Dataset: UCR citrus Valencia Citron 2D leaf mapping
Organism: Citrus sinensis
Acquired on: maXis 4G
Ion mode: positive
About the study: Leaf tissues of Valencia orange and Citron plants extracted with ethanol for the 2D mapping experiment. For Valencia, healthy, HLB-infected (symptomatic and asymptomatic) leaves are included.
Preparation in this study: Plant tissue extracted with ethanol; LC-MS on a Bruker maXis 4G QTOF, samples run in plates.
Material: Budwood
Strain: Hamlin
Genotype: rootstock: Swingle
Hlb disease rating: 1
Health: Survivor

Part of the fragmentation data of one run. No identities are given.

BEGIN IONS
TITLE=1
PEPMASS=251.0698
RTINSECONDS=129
93.071 27
137.059 7
145.068 10
146.071 9
152.028 8
168.077 8
172.026 15
172.085 9
174.064 11
176.015 9
177.006 9
177.054 17
183.000 13
187.986 8
188.080 7
195.023 12
205.083 8
216.091 13
225.073 8
226.966 8
233.073 9
233.096 9
234.951 22
238.040 10
239.047 14
242.083 11
249.110 15
251.070 100
END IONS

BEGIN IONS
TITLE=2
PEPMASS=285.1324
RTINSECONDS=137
174.018 7
180.916 4
197.027 5
203.003 8
203.113 4
214.992 3
223.094 5
234.951 4
235.081 9
240.930 4
241.936 14
244.931 6
266.198 9
266.942 7
273.892 3
281.011 7
285.132 100
END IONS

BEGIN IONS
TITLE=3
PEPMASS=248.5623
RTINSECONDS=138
97.035 6
105.025 7
119.070 6
124.992 10
131.087 7
133.057 6
133.971 5
135.089 8
151.040 100
153.042 6
158.998 4
159.990 5
161.018 9
179.027 6
183.034 6
185.006 6
191.040 5
203.024 19
204.025 5
205.020 7
221.034 13
226.955 6
237.009 4
237.057 43
243.017 6
245.883 5
246.060 39
END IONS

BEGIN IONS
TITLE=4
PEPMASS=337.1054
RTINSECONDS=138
97.099 5
162.070 6
168.039 6
177.055 9
191.955 5
197.042 5
200.003 5
203.030 5
207.065 7
211.019 10
216.032 5
229.082 5
230.094 6
237.029 12
247.985 5
249.118 5
251.929 11
255.062 6
290.059 8
294.071 5
294.919 11
307.942 8
310.089 6
311.041 6
312.869 7
315.820 6
317.068 7
337.106 100
END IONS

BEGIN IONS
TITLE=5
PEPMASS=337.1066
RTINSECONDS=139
120.081 6
125.068 10
134.038 6
143.114 5
145.048 5
173.018 6
207.065 16
237.034 9
242.028 9
248.095 5
251.024 6
253.022 5
254.012 8
262.138 6
263.080 12
275.079 6
287.047 5
293.708 6
293.951 6
302.044 10
303.075 5
306.125 9
312.938 15
316.098 10
317.067 6
329.058 6
330.940 5
337.105 100
END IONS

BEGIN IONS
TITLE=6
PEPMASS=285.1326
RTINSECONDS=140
147.115 3
161.062 2
162.037 4
177.054 3
181.047 6
185.017 3
203.010 3
203.031 3
205.032 2
207.072 3
221.033 6
229.092 3
231.068 4
232.968 2
237.112 3
246.042 2
252.063 10
253.094 4
260.963 2
261.009 4
261.064 8
262.950 3
263.051 3
264.070 4
269.914 4
270.072 3
281.091 3
285.132 100
END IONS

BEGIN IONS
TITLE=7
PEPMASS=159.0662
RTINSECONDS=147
95.088 6
97.010 7
97.968 5
98.975 6
106.993 9
107.940 8
114.974 8
116.978 4
125.002 20
125.038 7
133.981 10
135.958 5
141.958 5
143.986 6
144.048 8
156.040 11
159.069 100
END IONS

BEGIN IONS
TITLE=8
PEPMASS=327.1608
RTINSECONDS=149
163.073 17
179.084 8
181.187 14
189.096 8
201.095 9
201.129 8
203.038 10
211.079 8
213.062 9
216.041 10
225.060 7
239.064 15
241.089 12
258.095 8
260.049 12
270.090 9
270.919 7
271.098 10
277.848 8
283.104 12
291.118 7
297.110 17
298.921 11
303.114 10
314.050 11
315.091 9
325.145 7
327.163 100
END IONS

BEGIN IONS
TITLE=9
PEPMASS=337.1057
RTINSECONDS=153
137.059 21
147.049 7
158.973 7
160.075 7
161.859 7
167.070 10
179.010 7
183.996 7
203.007 8
207.041 8
218.983 8
221.042 11
222.043 12
236.036 7
250.938 7
267.057 9
282.087 9
285.075 7
287.052 8
306.073 13
310.060 9
315.049 7
316.896 7
317.053 7
317.994 7
333.077 13
335.150 9
337.108 100
END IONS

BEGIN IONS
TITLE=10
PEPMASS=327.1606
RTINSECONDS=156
80.026 10
104.044 9
155.090 9
183.086 9
190.013 9
213.052 14
214.099 9
217.052 14
220.011 9
222.089 10
227.069 14
229.043 11
239.066 16
239.140 10
241.052 18
255.067 23
257.101 10
259.091 13
263.908 9
264.085 10
271.083 13
271.102 24
281.041 9
281.924 11
286.104 9
297.119 35
302.990 9
327.164 100
END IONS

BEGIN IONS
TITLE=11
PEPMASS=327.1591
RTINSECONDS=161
101.948 26
119.050 20
149.058 21
158.072 26
182.026 22
221.002 20
227.075 24
236.093 30
239.075 100
251.071 27
253.732 24
259.043 20
259.107 44
261.057 24
262.063 27
267.047 22
267.109 24
271.064 54
271.099 62
272.055 20
277.081 23
278.943 22
281.084 21
285.115 46
293.095 21
302.925 20
325.025 32
325.111 22
END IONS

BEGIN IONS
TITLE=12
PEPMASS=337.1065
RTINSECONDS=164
137.059 10
147.042 9
173.130 6
177.055 29
179.071 7
187.046 7
193.014 8
193.039 13
205.060 14
216.023 9
219.080 9
230.056 10
246.068 6
257.050 7
257.088 8
259.101 8
272.059 7
276.057 6
276.912 8
287.063 9
291.037 13
293.872 11
294.909 8
303.112 9
309.081 10
314.072 9
327.330 8
337.102 100
END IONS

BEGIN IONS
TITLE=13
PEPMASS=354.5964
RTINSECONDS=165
85.029 11
115.046 10
119.050 8
129.055 19
153.017 40
171.033 7
177.059 16
201.049 9
203.022 14
219.019 12
223.013 7
237.028 18
244.061 8
245.062 10
251.048 10
258.057 11
259.052 16
269.039 7
285.076 17
302.073 8
303.088 63
304.088 10
306.089 9
325.071 13
326.075 10
334.084 100
343.091 97
344.092 17
END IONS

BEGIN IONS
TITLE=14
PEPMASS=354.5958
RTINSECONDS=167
85.028 22
130.067 12
137.063 16
139.111 18
147.043 11
153.018 39
161.013 20
175.040 16
177.052 20
178.080 17
201.055 37
203.026 33
217.059 14
219.018 13
219.048 12
234.985 16
237.033 14
255.036 17
268.993 13
278.884 12
303.086 45
304.092 24
325.076 77
334.081 100
337.085 20
343.054 16
343.089 78
344.088 25
END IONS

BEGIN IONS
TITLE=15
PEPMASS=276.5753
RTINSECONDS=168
119.051 13
124.994 14
134.996 6
143.008 9
147.045 20
158.997 10
161.014 9
175.041 43
176.037 6
177.008 13
179.023 18
179.070 6
192.043 8
203.026 26
207.068 89
208.072 14
221.037 16
221.996 7
222.049 62
231.052 29
233.060 7
234.955 10
242.062 6
252.960 14
256.062 100
263.047 12
265.067 38
274.092 7
END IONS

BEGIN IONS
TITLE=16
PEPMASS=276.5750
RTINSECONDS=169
116.931 9
119.051 25
120.054 15
121.100 9
133.031 22
145.027 17
147.044 40
161.017 28
175.040 54
177.011 28
185.013 16
203.025 19
207.069 100
213.044 10
214.058 12
218.062 12
221.026 17
222.048 42
231.051 12
234.955 63
235.954 22
242.044 13
245.032 21
247.051 9
252.962 51
256.062 60
265.064 27
265.108 9
END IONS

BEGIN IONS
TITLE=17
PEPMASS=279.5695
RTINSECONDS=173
105.031 29
123.119 15
131.996 22
140.002 33
141.960 17
167.916 9
187.016 22
189.075 17
195.013 19
201.050 14
205.061 22
206.053 16
216.073 30
222.027 100
231.940 42
232.032 28
233.067 15
237.946 19
240.044 23
246.055 20
254.961 17
255.983 14
260.078 18
262.050 24
263.222 15
265.051 32
272.123 24
273.033 19
END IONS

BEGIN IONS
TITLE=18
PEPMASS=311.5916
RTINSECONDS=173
83.018 8
124.006 14
137.061 10
140.001 22
158.010 21
176.027 11
186.009 15
190.077 8
201.056 16
203.064 9
204.018 38
205.021 8
205.074 19
221.097 10
222.031 100
222.071 9
233.061 9
234.067 9
237.092 9
240.039 36
250.094 11
259.072 9
265.079 8
270.111 8
293.083 17
295.930 9
299.054 9
307.098 27
END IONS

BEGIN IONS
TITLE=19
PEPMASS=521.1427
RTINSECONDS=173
119.050 16
136.056 14
137.060 35
138.064 19
147.045 24
170.043 69
171.044 13
175.038 25
176.046 12
179.074 19
201.057 32
207.066 100
251.061 13
277.083 26
278.098 13
305.081 45
309.113 13
319.096 12
325.122 15
337.108 80
338.118 18
355.123 24
359.117 18
411.076 17
498.488 32
498.993 18
507.498 35
518.130 12
END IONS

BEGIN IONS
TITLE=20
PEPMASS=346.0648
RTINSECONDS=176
81.030 31
107.088 12
137.085 10
157.015 12
159.000 12
163.149 19
165.092 12
181.001 11
182.992 18
187.066 12
189.005 15
193.042 31
198.021 10
217.049 15
219.017 31
239.031 12
243.019 14
247.039 13
251.113 10
253.053 12
261.035 18
272.999 11
281.900 19
309.366 16
317.062 12
324.071 55
332.054 51
346.069 100
END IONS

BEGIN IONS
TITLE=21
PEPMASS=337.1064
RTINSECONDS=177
109.032 7
144.052 6
150.078 7
159.033 5
177.056 20
181.086 7
189.125 6
191.005 8
191.088 6
207.068 6
223.079 7
227.087 6
241.093 6
266.969 7
277.923 8
294.929 5
295.093 7
295.132 6
297.915 7
307.074 7
312.924 6
314.920 6
320.070 9
321.079 7
329.079 5
332.058 8
333.059 5
337.107 100
END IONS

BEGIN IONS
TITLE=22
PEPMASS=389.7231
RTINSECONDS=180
107.053 4
131.050 3
137.095 6
161.060 4
161.095 7
165.090 7
197.118 4
207.077 5
208.116 6
229.079 4
267.117 3
303.115 5
306.096 4
331.066 4
340.204 5
340.716 4
341.199 4
349.148 9
350.146 4
351.126 5
354.199 5
354.701 5
369.115 4
371.148 4
375.728 17
376.222 6
381.212 5
389.724 100
END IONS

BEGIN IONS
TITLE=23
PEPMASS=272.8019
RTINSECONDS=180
116.072 15
130.066 100
131.071 76
138.061 21
159.074 18
160.093 21
163.073 15
171.047 23
182.019 15
185.102 13
190.072 23
200.047 17
206.932 15
216.068 17
219.060 16
219.969 19
220.993 16
222.076 18
224.202 18
229.088 55
234.953 25
244.106 23
252.937 21
252.959 30
255.211 24
264.072 15
265.051 13
271.180 19
END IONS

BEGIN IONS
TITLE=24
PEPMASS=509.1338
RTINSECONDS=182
78.981 10
159.111 10
175.033 18
177.055 8
182.999 8
207.066 34
216.081 9
218.057 10
235.147 9
245.122 9
251.029 12
251.072 28
252.077 16
262.060 13
281.081 100
299.088 24
320.169 9
337.016 9
381.136 9
383.114 11
436.104 23
451.131 12
457.493 10
468.685 10
477.468 10
494.175 25
498.538 10
509.135 51
END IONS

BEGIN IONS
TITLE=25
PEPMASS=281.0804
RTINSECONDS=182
137.022 17
147.086 11
149.023 15
170.934 9
171.016 8
175.048 14
181.069 10
202.052 6
204.028 13
207.060 30
228.951 9
233.068 8
237.088 11
237.131 7
246.089 22
256.871 14
268.121 18
272.105 5
275.929 12
277.884 8
281.081 100
END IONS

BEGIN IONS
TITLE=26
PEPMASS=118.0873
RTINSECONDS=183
107.498 11
118.087 100
END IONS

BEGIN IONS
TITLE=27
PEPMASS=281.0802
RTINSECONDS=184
136.007 60
141.088 67
149.020 60
189.012 73
190.078 87
209.117 40
215.103 70
222.079 40
222.223 43
224.971 63
224.986 87
238.947 60
239.198 70
249.938 63
251.133 73
256.930 70
256.955 60
265.028 60
269.097 100
END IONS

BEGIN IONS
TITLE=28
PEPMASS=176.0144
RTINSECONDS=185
78.995 46
91.056 42
117.035 29
119.048 46
121.096 29
138.957 62
153.977 35
156.945 50
158.001 94
170.045 48
176.016 100
END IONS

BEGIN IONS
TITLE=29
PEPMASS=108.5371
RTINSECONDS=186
77.905 27
77.999 40
87.001 37
95.020 100
96.010 59
END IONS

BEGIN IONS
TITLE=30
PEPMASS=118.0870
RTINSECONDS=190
89.945 8
118.087 100
END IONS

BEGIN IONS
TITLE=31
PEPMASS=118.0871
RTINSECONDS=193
117.028 10
118.088 100
118.124 5
END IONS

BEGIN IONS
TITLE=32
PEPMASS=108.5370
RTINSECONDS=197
87.001 100
95.012 32
96.010 78
END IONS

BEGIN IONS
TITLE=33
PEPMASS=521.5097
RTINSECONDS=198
119.050 14
137.028 12
145.037 18
175.037 16
194.127 12
196.080 19
207.069 100
208.054 26
272.776 15
321.975 18
336.953 17
339.106 14
346.067 12
359.089 20
368.887 14
372.058 12
373.447 12
383.038 15
387.169 14
405.132 23
411.941 14
498.491 47
498.586 16
498.752 15
498.991 24
507.500 93
507.542 17
519.165 17
END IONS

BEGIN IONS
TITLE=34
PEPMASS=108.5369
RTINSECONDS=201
87.005 22
96.011 17
98.513 100
105.523 8
END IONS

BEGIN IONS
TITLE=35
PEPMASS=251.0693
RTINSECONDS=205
109.102 8
121.050 5
123.043 6
137.013 5
151.112 6
158.045 6
161.023 8
167.068 4
174.968 6
175.038 5
193.123 4
198.958 7
201.007 4
205.182 4
208.918 4
210.951 8
216.976 6
226.957 8
229.085 5
229.965 9
229.994 6
232.062 6
233.939 6
234.956 4
238.083 3
239.931 7
249.121 4
251.071 100
END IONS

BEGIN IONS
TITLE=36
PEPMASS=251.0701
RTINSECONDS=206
113.059 36
131.834 38
152.035 39
157.032 51
200.079 31
200.953 41
202.984 27
212.986 19
214.947 42
216.926 18
216.995 24
223.932 64
226.943 35
227.072 34
229.991 28
234.950 100
240.041 34
242.735 61
END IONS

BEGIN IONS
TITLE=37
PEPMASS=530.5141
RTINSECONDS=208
127.044 39
143.071 75
177.054 97
205.125 47
207.063 36
229.086 44
230.087 38
233.119 66
251.137 100
259.090 51
301.072 33
367.128 36
371.112 39
413.180 78
418.073 48
441.144 44
442.146 33
506.159 42
507.999 36
511.022 37
511.173 37
515.232 38
519.510 97
520.018 83
520.526 39
528.147 87
528.651 39
528.963 36
END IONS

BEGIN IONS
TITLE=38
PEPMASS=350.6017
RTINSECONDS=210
137.057 13
143.000 10
158.993 13
161.015 11
177.011 8
179.021 9
203.022 15
209.050 12
218.058 8
221.037 15
222.063 10
250.066 7
252.713 8
263.058 23
265.084 12
272.066 30
281.067 39
287.073 9
297.109 7
305.079 10
307.093 14
315.083 100
321.084 13
323.066 10
325.107 36
326.111 8
337.099 13
341.080 12
END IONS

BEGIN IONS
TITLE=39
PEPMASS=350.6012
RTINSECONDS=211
113.080 10
137.060 9
143.003 8
158.996 17
185.012 8
201.062 9
203.023 23
221.032 12
221.053 12
251.056 8
263.059 22
264.074 8
265.085 9
272.034 9
272.065 37
281.071 38
287.062 11
293.086 10
301.097 10
306.072 9
307.100 16
314.904 9
315.085 100
321.088 12
324.095 13
325.095 30
336.111 13
337.111 27
END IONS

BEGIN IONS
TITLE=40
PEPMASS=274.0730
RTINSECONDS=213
145.100 6
146.065 8
163.148 9
174.986 6
200.024 7
200.984 7
212.115 14
213.015 11
215.070 6
221.081 6
229.079 6
230.093 13
231.025 7
231.053 14
234.953 59
235.009 7
236.069 9
241.103 10
246.085 7
247.089 6
248.950 8
252.960 7
253.091 9
259.052 9
259.093 7
260.925 12
264.711 7
274.076 100
END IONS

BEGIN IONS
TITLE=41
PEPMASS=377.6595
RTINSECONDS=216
105.036 2
140.991 2
181.064 2
187.039 2
192.045 3
214.081 2
228.058 2
233.113 5
236.849 2
248.993 2
260.112 3
266.118 2
283.112 3
301.133 3
309.127 4
336.151 2
337.125 3
340.942 4
346.151 2
354.150 3
354.654 5
358.899 2
360.158 3
362.651 9
363.121 3
368.655 6
375.030 2
377.660 100
END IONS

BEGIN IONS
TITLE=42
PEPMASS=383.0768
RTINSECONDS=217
105.034 100
106.039 8
121.057 10
129.050 6
177.055 7
195.086 7
217.019 6
223.094 9
239.067 7
244.026 6
258.948 7
259.890 7
275.084 6
298.074 7
299.120 8
301.035 5
313.137 10
317.661 8
321.075 6
327.893 8
339.118 6
354.150 7
361.676 8
362.855 6
368.199 7
371.106 7
381.137 6
383.074 20
END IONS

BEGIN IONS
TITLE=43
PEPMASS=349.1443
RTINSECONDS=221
97.030 17
151.104 9
208.070 8
214.068 10
219.017 12
239.907 10
239.940 13
242.944 8
249.115 15
251.078 15
254.102 15
259.021 10
261.913 18
268.062 13
269.066 10
280.860 13
283.913 9
302.892 8
303.152 9
307.106 11
307.866 14
314.067 10
318.881 11
320.137 11
326.145 10
347.024 15
347.183 11
349.145 100
END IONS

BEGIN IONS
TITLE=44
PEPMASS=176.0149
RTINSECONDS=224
131.081 49
133.926 40
135.085 42
150.016 100
152.953 56
158.011 58
176.016 44
END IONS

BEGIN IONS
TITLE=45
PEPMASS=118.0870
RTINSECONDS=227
97.009 10
118.087 100
END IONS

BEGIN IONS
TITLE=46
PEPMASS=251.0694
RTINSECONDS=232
147.083 9
155.977 4
158.053 8
184.971 6
185.961 8
191.024 6
201.936 7
208.019 9
216.930 6
227.062 6
227.741 4
229.097 12
232.125 5
234.037 6
234.940 6
235.022 7
245.977 6
247.920 11
251.071 100
END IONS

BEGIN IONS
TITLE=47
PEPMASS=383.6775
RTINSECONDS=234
185.067 1
217.092 2
226.100 1
237.127 1
239.114 1
250.118 1
270.104 1
288.160 1
304.141 1
313.137 3
313.228 1
325.158 1
346.147 1
346.663 1
354.677 1
360.680 2
361.680 2
368.674 4
369.172 2
369.681 2
370.187 1
370.683 2
374.672 12
375.174 7
375.665 1
376.683 2
381.671 1
383.678 100
END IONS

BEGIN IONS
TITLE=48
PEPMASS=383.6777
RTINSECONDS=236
130.066 9
131.049 9
153.054 11
184.076 12
201.053 8
215.068 12
223.053 9
241.105 9
263.095 8
265.084 12
275.079 9
305.045 9
313.130 13
314.148 9
314.891 8
325.067 10
327.875 8
330.122 9
332.226 10
335.834 12
336.868 8
356.091 8
360.670 10
368.669 12
369.693 12
375.172 23
375.851 12
383.679 100
END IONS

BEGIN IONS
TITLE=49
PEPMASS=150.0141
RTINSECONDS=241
105.036 17
146.029 7
147.030 10
148.193 6
150.016 100
END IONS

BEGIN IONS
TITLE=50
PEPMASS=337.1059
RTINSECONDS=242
144.059 35
163.155 28
190.052 32
192.030 28
193.016 22
211.105 39
219.056 23
242.885 42
260.921 36
275.058 22
278.047 27
280.065 24
293.968 27
294.921 23
296.925 23
303.057 28
304.301 28
305.179 23
308.920 32
312.927 100
314.929 28
317.950 27
318.862 35
321.105 29
327.917 28
330.386 28
332.942 26
335.082 25
END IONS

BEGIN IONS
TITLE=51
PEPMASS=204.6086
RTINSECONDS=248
80.062 7
91.054 7
94.993 16
97.104 10
128.049 6
142.008 9
144.067 20
145.068 8
149.059 11
158.056 12
160.023 12
160.131 8
161.041 6
162.069 12
166.071 9
167.068 24
171.097 12
174.016 10
174.038 12
184.031 6
184.094 27
192.041 18
193.060 13
193.100 94
198.102 11
199.073 10
200.951 8
202.106 100
END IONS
